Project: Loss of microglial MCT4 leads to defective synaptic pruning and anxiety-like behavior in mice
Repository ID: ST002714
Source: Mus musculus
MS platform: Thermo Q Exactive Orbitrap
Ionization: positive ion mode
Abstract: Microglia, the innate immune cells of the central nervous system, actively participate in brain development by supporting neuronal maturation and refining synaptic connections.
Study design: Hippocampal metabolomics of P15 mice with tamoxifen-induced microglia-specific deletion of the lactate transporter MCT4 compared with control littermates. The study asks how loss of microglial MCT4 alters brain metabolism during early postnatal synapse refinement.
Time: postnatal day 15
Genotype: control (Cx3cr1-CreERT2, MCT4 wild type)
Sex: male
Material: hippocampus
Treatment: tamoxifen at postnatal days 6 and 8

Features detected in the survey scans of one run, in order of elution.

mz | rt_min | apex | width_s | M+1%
832.586 | 1.92 | 1.8e5 | 7 | 58
784.586 | 1.92 | 1.6e5 | 7 | -
731.607 | 1.92 | 1.3e5 | 7 | 46
834.601 | 1.92 | 1.1e5 | 7 | 52
724.529 | 1.92 | 9.0e4 | 7 | 43
84.619 | 1.92 | 8.7e4 | 7 | -
792.555 | 1.92 | 8.3e4 | 7 | 54
430.749 | 1.92 | 8.1e4 | 6 | -
706.539 | 1.92 | 8.1e4 | 3 | 39
68.993 | 1.92 | 8.0e4 | 1 | -
406.747 | 1.92 | 8.0e4 | 2 | -
730.540 | 1.92 | 7.9e4 | 7 | -
428.269 | 1.92 | 7.0e4 | 7 | 35
704.524 | 1.92 | 6.9e4 | 5 | 46
774.544 | 1.92 | 6.7e4 | 7 | 46
610.336 | 1.92 | 6.6e4 | 7 | -
207.124 | 1.92 | 5.8e4 | 1 | -
571.287 | 1.92 | 5.6e4 | 5 | -
836.616 | 1.92 | 5.1e4 | 6 | -
746.606 | 1.92 | 5.1e4 | 6 | -
751.547 | 1.92 | 4.1e4 | 5 | -
766.539 | 1.92 | 4.1e4 | 7 | -
764.524 | 1.92 | 4.0e4 | 7 | -
838.632 | 1.92 | 3.7e4 | 7 | -
746.570 | 1.92 | 3.6e4 | 7 | 59
594.377 | 1.92 | 3.6e4 | 5 | -
90.065 | 1.92 | 3.5e4 | 6 | -
81.617 | 1.92 | 3.4e4 | 6 | -
744.554 | 1.92 | 3.1e4 | 7 | -
790.538 | 1.92 | 3.1e4 | 5 | -
787.546 | 1.92 | 3.0e4 | 6 | -
608.393 | 1.92 | 2.7e4 | 2 | -
179.064 | 1.92 | 2.6e4 | 3 | -
416.338 | 1.92 | 2.5e4 | 2 | -
856.583 | 1.92 | 2.3e4 | 2 | -
737.578 | 1.92 | 2.1e4 | 3 | -
227.128 | 1.92 | 1.4e4 | 3 | -
772.079 | 1.92 | 3.2e4 | 2 | -
796.585 | 1.92 | 2.8e4 | 2 | -
790.623 | 1.92 | 2.0e4 | 3 | -
368.425 | 1.92 | 1.3e4 | 3 | -
133.033 | 1.93 | 1.3e4 | 4 | -
139.076 | 1.94 | 1.2e4 | 2 | -
520.340 | 1.94 | 1.2e5 | 2 | 31
736.577 | 1.94 | 8.4e4 | 7 | -
85.067 | 1.94 | 5.5e4 | 2 | -
789.620 | 1.94 | 4.8e4 | 7 | -
365.299 | 1.94 | 4.3e4 | 5 | 34
90.009 | 1.94 | 2.9e4 | 2 | -
357.301 | 1.94 | 2.4e4 | 4 | -
765.527 | 1.94 | 1.8e4 | 3 | -
246.243 | 1.94 | 1.7e4 | 2 | -
81.729 | 1.94 | 1.6e4 | 3 | -
232.100 | 1.94 | 1.5e4 | 2 | -
124.059 | 1.94 | 1.3e4 | 2 | -
703.575 | 1.94 | 1.2e4 | 2 | -
84.058 | 1.95 | 5.0e5 | 2 | -
372.311 | 1.95 | 1.0e5 | 2 | 26
68.993 | 1.95 | 3.8e4 | 2 | -
753.562 | 1.95 | 3.2e4 | 6 | -
86.097 | 1.95 | 1.7e4 | 2 | -
100.112 | 1.95 | 1.3e4 | 2 | -
66.034 | 1.95 | 1.3e4 | 3 | -
323.222 | 1.95 | 1.3e4 | 2 | -
184.069 | 1.95 | 1.2e4 | 3 | -
414.736 | 1.95 | 1.2e4 | 3 | -
566.346 | 1.95 | 1.1e4 | 2 | -
795.573 | 1.95 | 1.1e4 | 3 | -
105.045 | 1.95 | 1.1e4 | 3 | -
794.605 | 1.95 | 1.1e4 | 3 | -
403.237 | 1.95 | 1.0e4 | 3 | -
187.127 | 1.95 | 1.0e4 | 3 | -
106.053 | 1.95 | 9.5e3 | 4 | -
720.554 | 1.95 | 8.5e3 | 6 | -
772.525 | 1.95 | 8.5e3 | 3 | -
300.290 | 1.95 | 2.0e5 | 2 | 16
104.107 | 1.95 | 8.3e4 | 2 | -
374.212 | 1.95 | 7.3e4 | 2 | 28
335.222 | 1.95 | 4.4e4 | 2 | -
282.279 | 1.95 | 4.1e4 | 3 | -
356.389 | 1.95 | 2.6e4 | 5 | -
74.071 | 1.95 | 2.1e4 | 3 | -
317.211 | 1.95 | 2.0e4 | 2 | -
143.107 | 1.95 | 1.1e4 | 2 | -
719.578 | 1.95 | 1.1e4 | 2 | -
214.180 | 1.96 | 4.8e4 | 1 | -
220.206 | 1.96 | 1.1e4 | 1 | -
99.081 | 1.97 | 2.6e4 | 2 | -
388.227 | 1.98 | 6.7e4 | 2 | 25
331.248 | 1.98 | 2.2e4 | 2 | -
313.238 | 1.98 | 9.2e3 | 3 | -
444.257 | 1.98 | 4.9e3 | 4 | -
754.568 | 1.99 | 5.5e3 | 5 | -
165.983 | 1.99 | 3.9e3 | 2 | -
86.950 | 1.99 | 3.3e3 | 5 | -
84.508 | 2.00 | 1.2e5 | 6 | -
110.522 | 2.00 | 1.1e5 | 2 | -
246.152 | 2.00 | 7.8e4 | 2 | -
90.065 | 2.00 | 2.4e4 | 5 | -
331.217 | 2.00 | 2.2e4 | 2 | -
284.295 | 2.00 | 1.7e4 | 4 | -
89.617 | 2.00 | 1.7e4 | 9 | -
228.150 | 2.00 | 1.6e4 | 2 | -
81.729 | 2.00 | 1.0e4 | 5 | -
831.574 | 2.00 | 1.0e4 | 4 | -
132.035 | 2.00 | 1.0e4 | 3 | -
570.356 | 2.00 | 8.5e3 | 2 | -
788.521 | 2.00 | 7.2e3 | 4 | -
795.608 | 2.00 | 6.4e3 | 4 | 79
779.578 | 2.00 | 6.3e3 | 11 | -
701.560 | 2.00 | 6.1e3 | 3 | -
87.510 | 2.00 | 5.4e3 | 5 | -
414.254 | 2.00 | 5.3e3 | 3 | -
445.266 | 2.00 | 4.9e3 | 2 | -
741.527 | 2.00 | 4.7e3 | 6 | -
87.174 | 2.00 | 4.7e3 | 2 | -
81.064 | 2.00 | 4.6e3 | 3 | -
92.508 | 2.00 | 4.2e3 | 8 | -
636.388 | 2.00 | 4.2e3 | 5 | -
92.732 | 2.00 | 3.5e3 | 5 | -
163.076 | 2.00 | 6.8e4 | 2 | -
104.107 | 2.00 | 6.0e4 | 2 | -
261.110 | 2.00 | 5.9e4 | 1 | -
90.977 | 2.00 | 2.4e4 | 3 | -
798.541 | 2.00 | 2.1e4 | 4 | 55
136.022 | 2.00 | 1.4e4 | 1 | -
166.112 | 2.00 | 1.3e4 | 2 | -
217.105 | 2.00 | 9.3e3 | 6 | -
761.661 | 2.00 | 8.1e3 | 6 | -
89.729 | 2.00 | 7.9e3 | 6 | -
850.557 | 2.00 | 6.5e3 | 5 | -
233.079 | 2.00 | 6.4e3 | 3 | -
226.952 | 2.00 | 5.9e3 | 4 | -
881.516 | 2.00 | 5.8e3 | 4 | -
404.222 | 2.00 | 5.6e3 | 3 | -
760.677 | 2.00 | 5.2e3 | 6 | -
420.283 | 2.00 | 4.0e3 | 4 | -
87.622 | 2.00 | 3.2e3 | 4 | -
239.128 | 2.01 | 3.2e4 | 2 | -
228.196 | 2.02 | 1.2e5 | 2 | -
74.071 | 2.02 | 2.7e4 | 2 | -
308.230 | 2.02 | 1.6e4 | 2 | -
122.925 | 2.02 | 1.6e4 | 2 | -
106.951 | 2.02 | 6.5e3 | 4 | -
173.079 | 2.02 | 5.8e3 | 5 | -
558.356 | 2.02 | 3.0e3 | 2 | -
223.064 | 2.03 | 1.5e5 | 2 | -
496.340 | 2.04 | 2.4e5 | 3 | 24
325.238 | 2.04 | 3.5e4 | 4 | -
296.147 | 2.04 | 7.3e3 | 2 | -
321.207 | 2.04 | 3.7e3 | 3 | -
746.511 | 2.04 | 3.7e3 | 4 | -
815.634 | 2.04 | 3.5e3 | 5 | -
429.771 | 2.04 | 3.1e3 | 3 | -
219.149 | 2.04 | 4.5e4 | 2 | -
84.619 | 2.04 | 4.0e4 | 6 | -
854.570 | 2.04 | 2.5e4 | 11 | 62
90.177 | 2.04 | 9.2e3 | 5 | -
84.731 | 2.04 | 8.6e3 | 6 | -
518.322 | 2.04 | 6.8e3 | 3 | -
84.284 | 2.04 | 5.6e3 | 6 | -
885.547 | 2.04 | 4.8e3 | 4 | -
398.327 | 2.04 | 3.6e3 | 10 | -
472.343 | 2.04 | 3.5e3 | 2 | -
85.393 | 2.04 | 2.5e3 | 2 | -
307.227 | 2.05 | 6.0e4 | 4 | -
289.216 | 2.06 | 2.5e4 | 4 | 26
225.196 | 2.07 | 6.7e4 | 2 | -
158.154 | 2.08 | 6.5e4 | 2 | -
267.175 | 2.08 | 3.0e4 | 3 | -
400.272 | 2.08 | 2.5e3 | 6 | -
120.026 | 2.08 | 2.4e3 | 7 | -
415.212 | 2.09 | 2.0e5 | 3 | -
650.440 | 2.09 | 6.7e3 | 6 | -
250.192 | 2.09 | 5.3e3 | 2 | -
111.020 | 2.10 | 2.6e4 | 7 | -
812.523 | 2.10 | 2.0e4 | 8 | -
256.152 | 2.10 | 6.8e3 | 2 | -
89.729 | 2.10 | 6.1e3 | 7 | -
602.273 | 2.10 | 6.1e3 | 5 | -
727.546 | 2.10 | 4.2e3 | 5 | -
304.300 | 2.10 | 3.4e3 | 9 | -
418.239 | 2.10 | 3.3e3 | 4 | -
155.155 | 2.10 | 3.3e3 | 6 | -
292.227 | 2.10 | 3.3e3 | 3 | -
454.748 | 2.10 | 2.8e3 | 7 | -
743.542 | 2.10 | 2.8e3 | 5 | -
401.728 | 2.10 | 2.6e3 | 7 | -
878.571 | 2.11 | 6.5e3 | 10 | -
94.045 | 2.11 | 3.0e3 | 8 | -
97.991 | 2.11 | 2.8e3 | 8 | -
314.269 | 2.11 | 2.7e3 | 7 | -
389.728 | 2.11 | 2.5e3 | 6 | -
129.959 | 2.11 | 2.4e3 | 8 | -
101.071 | 2.11 | 1.8e5 | 3 | -
110.024 | 2.11 | 2.4e3 | 3 | -
111.541 | 2.11 | 2.3e3 | 7 | -
102.034 | 2.12 | 1.6e4 | 6 | -
260.168 | 2.12 | 9.4e3 | 3 | -
268.227 | 2.12 | 5.6e3 | 3 | -
143.061 | 2.12 | 4.0e3 | 6 | -
424.778 | 2.12 | 2.3e3 | 6 | -
146.981 | 2.13 | 2.2e5 | 8 | -
105.042 | 2.13 | 1.1e5 | 4 | -
343.296 | 2.13 | 1.5e4 | 5 | 29
103.955 | 2.13 | 1.4e4 | 7 | -
813.526 | 2.13 | 1.2e4 | 7 | -
814.537 | 2.13 | 1.1e4 | 9 | -
242.926 | 2.13 | 9.2e3 | 6 | -
173.079 | 2.13 | 8.2e3 | 5 | -
338.342 | 2.13 | 7.4e3 | 4 | -
233.111 | 2.13 | 6.6e3 | 3 | -
374.319 | 2.13 | 5.0e3 | 3 | -
108.081 | 2.13 | 4.5e3 | 10 | -
879.574 | 2.13 | 4.4e3 | 11 | -
81.729 | 2.13 | 4.3e3 | 4 | -
359.241 | 2.13 | 3.3e3 | 9 | -
651.443 | 2.13 | 2.7e3 | 8 | -
429.772 | 2.13 | 2.7e3 | 6 | -
412.242 | 2.13 | 2.6e3 | 3 | -
394.875 | 2.13 | 2.3e3 | 5 | -
134.045 | 2.13 | 2.3e3 | 7 | -
223.064 | 2.14 | 9.2e4 | 2 | -
297.083 | 2.14 | 4.8e4 | 2 | -
798.542 | 2.14 | 1.4e4 | 5 | -
278.248 | 2.14 | 7.5e3 | 2 | -
364.358 | 2.14 | 5.7e3 | 3 | -
208.040 | 2.15 | 3.5e3 | 7 | -
844.526 | 2.15 | 3.2e3 | 8 | -
105.111 | 2.16 | 4.5e3 | 6 | -
132.035 | 2.16 | 4.5e3 | 6 | -
152.047 | 2.16 | 4.3e3 | 5 | -
85.067 | 2.16 | 2.5e3 | 8 | -
299.259 | 2.17 | 9.0e3 | 2 | -
281.248 | 2.17 | 7.7e3 | 4 | -
294.243 | 2.17 | 6.2e3 | 4 | -
140.082 | 2.17 | 7.5e4 | 5 | -
113.071 | 2.17 | 4.7e4 | 2 | -
81.045 | 2.17 | 3.1e4 | 2 | -
83.063 | 2.17 | 3.1e4 | 7 | -
83.063 | 2.17 | 1.3e4 | 2 | -
117.066 | 2.17 | 7.8e3 | 2 | -
174.128 | 2.18 | 4.7e3 | 4 | -
311.201 | 2.18 | 3.8e3 | 3 | -
120.056 | 2.19 | 2.5e3 | 4 | -
186.186 | 2.20 | 2.6e3 | 6 | -
109.023 | 2.21 | 1.5e4 | 10 | -
255.232 | 2.21 | 4.3e3 | 2 | -
147.978 | 2.21 | 2.5e3 | 8 | -
144.982 | 2.22 | 4.8e5 | 9 | -
280.264 | 2.22 | 1.1e5 | 2 | 17
154.990 | 2.22 | 7.0e4 | 15 | -
124.087 | 2.22 | 6.0e4 | 9 | -
281.190 | 2.22 | 3.4e4 | 2 | 20
267.174 | 2.22 | 2.9e4 | 3 | 22
103.955 | 2.22 | 1.6e4 | 3 | -
69.045 | 2.22 | 1.5e4 | 4 | -
251.180 | 2.22 | 1.2e4 | 2 | -
502.293 | 2.22 | 9.3e3 | 3 | 29
81.617 | 2.22 | 7.2e3 | 2 | -
406.332 | 2.22 | 7.1e3 | 3 | -
815.542 | 2.22 | 6.2e3 | 2 | -
263.237 | 2.22 | 5.7e3 | 2 | -
249.164 | 2.22 | 4.5e3 | 2 | -
84.284 | 2.22 | 3.2e3 | 3 | -
81.729 | 2.22 | 2.9e3 | 4 | -
354.286 | 2.22 | 2.7e3 | 6 | -
319.227 | 2.22 | 2.3e3 | 7 | -
87.510 | 2.22 | 2.3e3 | 4 | -
133.101 | 2.22 | 2.3e3 | 2 | -
89.507 | 2.22 | 1.7e4 | 2 | -
105.042 | 2.23 | 2.4e5 | 3 | 5
74.071 | 2.23 | 4.7e4 | 2 | -
79.990 | 2.23 | 3.4e4 | 3 | -
122.925 | 2.23 | 3.2e4 | 4 | -
106.951 | 2.23 | 1.2e4 | 4 | -
295.227 | 2.23 | 6.3e3 | 2 | -
397.253 | 2.23 | 2.3e3 | 3 | -
111.522 | 2.23 | 2.3e3 | 6 | -
385.347 | 2.24 | 4.6e3 | 4 | -
389.112 | 2.25 | 2.1e4 | 2 | -
343.155 | 2.25 | 2.1e4 | 2 | -
223.064 | 2.25 | 8.4e3 | 2 | -
118.065 | 2.25 | 5.5e3 | 3 | -
296.259 | 2.26 | 4.8e4 | 4 | 20
163.076 | 2.26 | 3.8e4 | 3 | -
365.137 | 2.26 | 1.6e4 | 3 | 23
360.181 | 2.26 | 8.4e3 | 2 | -
200.201 | 2.26 | 7.7e3 | 2 | -
318.241 | 2.26 | 4.0e3 | 3 | -
279.232 | 2.26 | 3.4e3 | 5 | -
84.058 | 2.27 | 1.7e4 | 4 | -
89.507 | 2.27 | 1.6e4 | 7 | -
87.399 | 2.27 | 3.8e3 | 4 | -
84.731 | 2.27 | 3.2e3 | 4 | -
226.217 | 2.28 | 2.6e4 | 2 | -
578.273 | 2.28 | 2.4e3 | 3 | -
101.071 | 2.29 | 3.9e5 | 14 | -
144.982 | 2.30 | 6.4e5 | 4 | 4
557.095 | 2.30 | 7.1e4 | 3 | 48
536.166 | 2.30 | 2.2e4 | 5 | 51
798.542 | 2.30 | 2.0e4 | 3 | 46
103.955 | 2.30 | 1.7e4 | 3 | -
541.122 | 2.30 | 9.2e3 | 2 | 56
258.900 | 2.30 | 8.5e3 | 3 | -
179.093 | 2.30 | 8.1e3 | 3 | -
242.926 | 2.30 | 7.8e3 | 4 | -
173.079 | 2.30 | 6.7e3 | 3 | -
519.140 | 2.30 | 5.5e3 | 3 | 54
739.511 | 2.30 | 5.1e3 | 5 | -
359.241 | 2.30 | 4.9e3 | 4 | -
189.053 | 2.30 | 3.9e3 | 4 | -
410.849 | 2.30 | 3.4e3 | 4 | -
394.875 | 2.30 | 2.5e3 | 2 | -
342.861 | 2.30 | 2.5e3 | 4 | -
814.624 | 2.30 | 2.3e3 | 9 | -
338.342 | 2.31 | 3.9e5 | 3 | 22
482.325 | 2.31 | 2.1e4 | 13 | 26
274.873 | 2.31 | 8.3e3 | 3 | -
844.527 | 2.31 | 5.6e3 | 3 | -
848.558 | 2.31 | 5.0e3 | 3 | 61
118.086 | 2.31 | 4.4e3 | 3 | -
226.952 | 2.31 | 3.9e3 | 3 | -
132.003 | 2.31 | 3.7e3 | 11 | -
84.731 | 2.31 | 3.4e3 | 4 | -
666.605 | 2.31 | 3.4e3 | 5 | -
727.546 | 2.31 | 2.6e3 | 4 | -
81.729 | 2.31 | 2.5e3 | 4 | -
158.964 | 2.31 | 2.5e3 | 4 | -
81.988 | 2.31 | 2.5e3 | 4 | -
105.042 | 2.32 | 1.6e5 | 4 | -
74.071 | 2.32 | 3.1e4 | 4 | -
448.342 | 2.32 | 1.8e4 | 7 | 26
522.356 | 2.32 | 1.8e4 | 14 | 32
87.398 | 2.32 | 4.1e3 | 5 | -
265.159 | 2.32 | 3.4e3 | 5 | -
156.042 | 2.32 | 2.8e3 | 5 | -
345.283 | 2.32 | 2.8e3 | 15 | -
360.327 | 2.32 | 2.8e3 | 4 | -
117.111 | 2.32 | 2.8e3 | 4 | -
147.978 | 2.32 | 2.6e3 | 4 | -
104.107 | 2.33 | 6.3e4 | 4 | -
86.097 | 2.33 | 2.4e4 | 4 | -
94.065 | 2.33 | 3.7e3 | 5 | -
502.348 | 2.33 | 3.7e3 | 3 | -
298.274 | 2.36 | 2.9e4 | 2 | -
280.264 | 2.36 | 1.9e4 | 2 | -
179.093 | 2.36 | 1.3e4 | 4 | -
283.263 | 2.36 | 7.0e3 | 5 | -
299.258 | 2.36 | 4.8e3 | 4 | -
120.056 | 2.36 | 3.6e3 | 6 | -
410.348 | 2.36 | 2.5e3 | 3 | -
305.269 | 2.37 | 9.6e3 | 3 | -
722.506 | 2.37 | 8.2e3 | 2 | -
678.479 | 2.37 | 8.2e3 | 2 | -
322.296 | 2.37 | 6.8e3 | 3 | -
327.251 | 2.37 | 5.5e3 | 3 | -
349.295 | 2.37 | 2.3e3 | 6 | -
366.322 | 2.37 | 2.3e3 | 3 | -
634.453 | 2.38 | 9.4e3 | 3 | -
89.729 | 2.38 | 3.8e3 | 4 | -
590.426 | 2.39 | 1.2e4 | 2 | -
278.248 | 2.39 | 8.7e3 | 3 | -
135.080 | 2.39 | 3.5e3 | 3 | -
327.272 | 2.39 | 9.9e3 | 12 | 22
502.374 | 2.39 | 8.6e3 | 3 | -
546.400 | 2.39 | 7.7e3 | 2 | -
87.398 | 2.39 | 4.3e3 | 3 | -
342.337 | 2.39 | 3.9e3 | 3 | -
651.443 | 2.39 | 3.0e3 | 13 | -
788.047 | 2.39 | 2.7e3 | 3 | -
435.741 | 2.39 | 2.5e3 | 6 | -
111.522 | 2.39 | 2.4e3 | 8 | -
146.981 | 2.40 | 3.4e5 | 5 | -
84.508 | 2.40 | 4.1e4 | 3 | -
463.131 | 2.40 | 2.8e4 | 2 | -
798.542 | 2.40 | 2.0e4 | 5 | -
772.526 | 2.40 | 6.2e3 | 8 | -
844.526 | 2.40 | 6.1e3 | 9 | -
217.105 | 2.40 | 5.4e3 | 4 | -
375.215 | 2.40 | 5.2e3 | 5 | -
370.296 | 2.40 | 4.8e3 | 3 | -
463.304 | 2.40 | 4.5e3 | 2 | -
354.319 | 2.40 | 4.3e3 | 6 | -
485.348 | 2.40 | 3.6e3 | 2 | -
824.556 | 2.40 | 2.9e3 | 10 | -
779.542 | 2.40 | 2.5e3 | 4 | -
85.393 | 2.40 | 2.3e3 | 5 | -
172.133 | 2.41 | 9.9e3 | 3 | -
188.129 | 2.41 | 4.2e3 | 3 | -
443.756 | 2.41 | 3.2e3 | 11 | -
142.123 | 2.41 | 2.8e3 | 7 | -
87.510 | 2.41 | 2.5e3 | 5 | -
728.604 | 2.42 | 5.6e3 | 6 | -
760.528 | 2.42 | 2.9e3 | 7 | -
526.293 | 2.43 | 7.9e4 | 4 | 30
74.071 | 2.43 | 3.0e4 | 4 | -
109.023 | 2.43 | 1.3e4 | 7 | -
738.508 | 2.43 | 1.1e4 | 13 | -
650.440 | 2.43 | 7.0e3 | 9 | -
